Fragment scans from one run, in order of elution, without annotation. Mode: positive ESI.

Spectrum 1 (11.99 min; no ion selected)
766.549; 1000
680.421; 756
767.557; 400
740.540; 387
794.584; 262
681.420; 255
768.590; 154
741.626; 150
795.576; 112
792.599; 64
812.603; 58
682.453; 57
816.616; 53
769.553; 49
738.491; 42
793.660; 37
796.611; 34
764.511; 32
742.592; 31
788.523; 31
840.583; 31
814.521; 26

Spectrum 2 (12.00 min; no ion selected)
766.561; 1000
680.430; 880
767.559; 403
740.537; 393
681.441; 278
794.606; 265
768.580; 198
741.522; 162
795.584; 120
792.571; 112
812.598; 80
682.439; 70
769.636; 53
816.580; 48
840.580; 40
738.450; 39
788.544; 39
793.622; 39
742.612; 34
814.533; 29
813.615; 26
790.560; 26

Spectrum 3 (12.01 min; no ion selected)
766.546; 1000
680.427; 891
767.648; 417
740.552; 365
681.498; 283
794.601; 255
768.582; 221
741.542; 146
795.636; 97
792.543; 87
682.461; 66
812.542; 57
769.599; 56
788.510; 46
793.617; 41
816.571; 39
813.674; 34
738.481; 33
840.560; 31
742.611; 26
764.501; 25
789.632; 24

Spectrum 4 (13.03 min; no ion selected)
680.418; 1000
766.549; 935
740.495; 491
767.513; 490
737.523; 319
681.384; 305
516.346; 295
794.573; 259
812.559; 205
502.231; 195
741.524; 191
788.521; 164
739.505; 162
816.671; 159
653.382; 158
738.570; 156
768.540; 149
795.589; 135
765.563; 131
528.213; 122
696.419; 117
840.548; 110

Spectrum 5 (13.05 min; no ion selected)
680.522; 1000
766.554; 845
681.416; 485
767.545; 406
740.519; 334
516.262; 331
502.350; 274
737.586; 248
794.593; 243
768.586; 202
653.434; 180
812.526; 161
788.542; 158
530.336; 140
816.581; 139
528.200; 135
741.477; 128
782.502; 125
795.595; 122
739.529; 111
765.543; 108
840.583; 106

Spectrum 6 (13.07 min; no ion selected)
680.407; 1000
766.542; 971
767.587; 478
740.553; 417
516.308; 412
681.402; 353
502.204; 334
794.669; 297
812.490; 262
737.569; 238
768.580; 215
653.455; 202
528.243; 198
741.509; 182
788.505; 166
814.582; 142
840.551; 137
739.458; 131
816.520; 129
517.235; 125
696.450; 112
530.271; 109

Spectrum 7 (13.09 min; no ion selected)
680.499; 1000
766.551; 817
767.512; 452
740.501; 416
681.432; 379
502.283; 268
516.287; 239
794.565; 231
737.562; 230
653.432; 174
812.624; 169
768.553; 164
682.434; 144
528.290; 140
738.548; 139
788.594; 136
816.529; 132
530.289; 132
739.496; 120
765.559; 114
792.521; 110
741.508; 109

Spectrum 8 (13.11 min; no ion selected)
766.567; 1000
680.405; 891
740.540; 316
681.435; 290
516.285; 253
767.546; 244
502.264; 220
768.495; 209
812.539; 195
737.555; 176
653.431; 160
788.490; 159
794.688; 153
782.525; 145
741.602; 140
738.591; 137
816.513; 131
789.564; 115
696.418; 111
739.501; 101
528.377; 98
530.275; 89

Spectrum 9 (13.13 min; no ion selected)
680.426; 1000
766.553; 887
681.417; 385
767.559; 340
740.535; 315
516.285; 313
502.254; 290
794.625; 235
653.437; 212
768.557; 209
737.572; 200
816.593; 196
738.577; 172
788.599; 167
528.261; 145
530.285; 144
741.508; 137
696.419; 133
812.549; 127
679.472; 127
813.494; 105
782.508; 102

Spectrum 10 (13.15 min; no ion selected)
680.424; 1000
766.521; 797
681.404; 412
767.557; 349
740.544; 309
516.258; 293
502.250; 235
794.551; 219
737.549; 218
768.597; 217
653.418; 204
738.552; 180
812.471; 156
739.501; 131
528.307; 128
795.547; 124
788.510; 121
782.506; 115
816.559; 114
530.377; 111
765.525; 101
741.482; 97

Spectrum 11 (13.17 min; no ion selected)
680.479; 1000
766.547; 824
767.574; 412
740.626; 396
681.438; 332
794.619; 295
516.267; 212
737.571; 210
502.244; 202
812.557; 201
653.550; 195
768.554; 174
530.224; 146
738.475; 144
788.600; 142
696.496; 131
816.543; 120
792.637; 118
752.619; 114
739.474; 112
840.549; 108
741.538; 105

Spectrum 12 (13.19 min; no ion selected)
680.488; 1000
766.569; 790
767.570; 416
516.282; 385
740.529; 350
681.442; 333
737.547; 261
502.299; 253
794.578; 236
812.615; 212
816.534; 201
653.475; 190
738.562; 167
765.561; 147
768.573; 147
696.441; 138
741.551; 123
739.510; 120
530.332; 114
788.559; 103
782.504; 102
528.255; 100

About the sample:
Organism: Mus musculus
Mass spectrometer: TSQ Altis
This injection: material: cerebrum (brain); treatment: control diet (OpenStandard Diet); chromatography: None (Direct infusion); sample source: Cerebrum
Dataset: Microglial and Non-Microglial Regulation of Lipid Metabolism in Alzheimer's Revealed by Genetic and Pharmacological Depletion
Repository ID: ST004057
